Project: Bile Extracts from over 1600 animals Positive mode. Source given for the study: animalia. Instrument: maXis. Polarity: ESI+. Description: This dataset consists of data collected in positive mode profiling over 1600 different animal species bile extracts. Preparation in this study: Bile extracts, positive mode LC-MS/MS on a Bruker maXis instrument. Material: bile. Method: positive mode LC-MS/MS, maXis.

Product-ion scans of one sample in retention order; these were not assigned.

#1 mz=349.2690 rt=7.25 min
148.103 52
161.127 52
183.030 51
184.074 78
339.230 52
347.350 132
349.272 999

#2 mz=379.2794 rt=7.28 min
149.115 42
223.121 69
249.239 46
304.279 44
314.253 44
316.277 57
332.296 50
337.195 40
339.227 40
359.306 55
360.261 59
377.268 83
377.305 114
379.280 999

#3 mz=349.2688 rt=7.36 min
96.090 45
110.059 39
226.123 36
237.103 39
269.084 43
303.224 89
326.196 39
347.253 69
349.267 999

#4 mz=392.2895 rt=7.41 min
206.164 107
208.180 41
250.194 52
262.154 39
300.248 88
301.249 45
302.252 81
318.256 138
328.237 353
329.238 54
346.247 999
347.250 210
364.264 40
392.287 477

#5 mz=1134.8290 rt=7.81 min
146.979 119
184.071 25
575.502 28
597.481 168
598.487 59
721.479 279
722.481 121
723.488 27
780.355 31
780.551 999
781.386 20
781.553 496
782.558 139
783.560 22

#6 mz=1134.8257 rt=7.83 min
146.980 158
184.071 98
597.484 182
598.479 39
721.388 55
721.476 340
722.479 100
723.485 30
780.319 32
780.551 999
781.386 28
781.558 453
782.558 137
783.557 22

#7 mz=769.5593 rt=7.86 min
146.979 78
184.072 999
185.073 46
575.496 22
597.487 57
598.482 25
721.480 54
722.488 27
758.570 107
759.573 64

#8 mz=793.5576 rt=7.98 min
146.979 293
162.952 52
184.072 999
185.076 62
597.482 85
598.481 55
623.492 71
651.534 85
721.482 228
747.436 52
747.491 119
780.549 334
781.554 136
782.549 66

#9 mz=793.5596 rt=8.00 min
146.979 285
184.071 999
185.070 51
597.480 155
623.466 86
623.498 88
651.526 80
721.477 159
722.482 56
737.458 78
747.492 98
748.514 52
780.557 303
781.553 185

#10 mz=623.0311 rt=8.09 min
290.934 84
331.952 134
353.944 94
393.968 281
413.977 113
415.956 126
455.982 171
475.996 202
477.989 328
478.957 86
540.009 999
541.005 156
558.010 247
623.036 693

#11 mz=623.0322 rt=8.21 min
290.924 147
331.948 178
333.948 110
351.961 167
353.955 110
393.971 306
413.986 215
455.990 408
475.995 299
477.989 453
540.007 999
541.016 190
558.013 293
623.030 975

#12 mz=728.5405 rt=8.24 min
184.071 999
209.129 72
227.137 53
319.241 108
335.238 254
336.242 61
337.249 271
338.254 66
353.243 53
410.269 69
412.285 365
413.290 70
428.284 99
429.278 55

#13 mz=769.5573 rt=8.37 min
146.983 94
184.072 999
185.075 45
341.305 60
597.434 26
597.481 70
627.536 230
628.533 73
721.487 77
722.479 32
758.572 82
759.519 31
759.573 33
767.537 35

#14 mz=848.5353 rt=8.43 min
146.981 927
184.074 282
185.075 133
502.340 90
575.484 178
597.487 517
598.477 167
721.474 754
722.487 250
767.603 137
780.389 93
780.550 999
781.558 589
782.571 145

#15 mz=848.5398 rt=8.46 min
146.981 771
184.073 324
575.502 193
597.486 403
598.441 81
598.484 221
599.488 88
721.362 67
721.480 557
722.494 242
767.582 82
780.558 999
781.554 336
782.559 141

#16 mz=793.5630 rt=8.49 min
146.980 225
184.073 999
185.073 62
597.481 172
623.505 133
624.488 58
721.481 127
722.463 57
747.491 180
748.499 116
780.545 277
781.551 128
790.539 60
791.526 76

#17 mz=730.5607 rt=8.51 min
158.081 99
184.072 535
199.146 67
209.131 171
213.161 123
227.141 196
227.179 61
229.155 59
319.240 320
320.243 83
337.250 622
338.253 156
412.283 999
413.287 318

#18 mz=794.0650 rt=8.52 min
146.977 289
164.010 116
184.071 999
185.074 78
412.277 177
597.482 117
623.496 104
649.519 72
653.535 72
721.479 129
747.479 126
748.498 129
780.554 234
781.554 142

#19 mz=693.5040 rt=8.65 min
184.070 178
216.910 57
305.248 76
321.235 61
411.251 228
412.252 94
413.261 370
429.264 146
690.598 68
691.423 92
691.459 82
691.535 82
691.587 71
693.510 999

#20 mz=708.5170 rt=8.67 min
184.045 55
184.071 342
185.077 46
454.158 42
454.188 44
454.292 999
455.189 37
455.291 246
456.306 41
704.596 46
705.523 37
705.607 88
706.624 57
708.514 555

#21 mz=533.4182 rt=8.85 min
135.000 51
192.983 24
223.100 24
226.951 31
244.094 33
248.171 23
278.162 23
336.785 23
515.316 24
531.403 43
531.474 23
533.418 999

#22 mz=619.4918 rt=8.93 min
335.222 229
363.249 513
364.255 156
365.260 120
393.954 143
455.980 132
457.988 163
475.993 248
477.992 384
539.856 118
540.009 999
558.007 247
617.470 341
619.497 781

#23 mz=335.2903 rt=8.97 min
95.069 45
107.082 79
108.067 44
109.069 77
123.089 370
135.086 81
149.130 47
163.110 50
205.165 45
277.269 117
278.253 42
318.218 44
319.172 46
333.327 999

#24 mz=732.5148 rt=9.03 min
184.072 179
185.079 22
454.289 201
476.184 62
476.274 999
477.276 251
478.274 41
732.515 554

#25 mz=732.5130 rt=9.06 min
184.074 130
414.304 35
436.279 30
454.290 999
455.292 44
476.193 24
476.273 198
477.279 49
732.517 126

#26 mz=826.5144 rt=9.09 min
184.073 116
216.921 57
226.944 60
447.342 57
476.275 624
477.271 83
526.252 181
527.255 92
758.530 999
759.532 361
760.525 108
824.455 86
824.511 284
826.520 90

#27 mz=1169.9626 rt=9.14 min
405.312 999
406.315 345
407.308 46
423.324 245
424.325 134
446.337 58
758.529 30
780.543 29
781.563 34
782.556 27
787.628 26
788.637 30
806.565 31
832.562 29

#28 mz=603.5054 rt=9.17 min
209.113 48
270.982 49
280.266 67
321.234 100
322.226 51
349.245 56
542.490 250
543.491 59
546.483 165
547.454 50
600.456 52
601.458 114
601.485 131
603.498 999

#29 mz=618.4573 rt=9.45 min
164.915 45
223.130 47
308.224 43
343.201 48
363.207 42
413.980 47
456.005 43
477.956 55
540.007 92
560.500 999
561.413 65
561.501 409
615.481 68
616.506 80

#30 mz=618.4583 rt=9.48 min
216.919 208
321.233 234
333.244 202
393.945 199
443.350 192
455.991 415
540.005 540
558.013 192
560.496 999
561.497 725
562.505 179
615.508 290
616.490 605
616.592 213
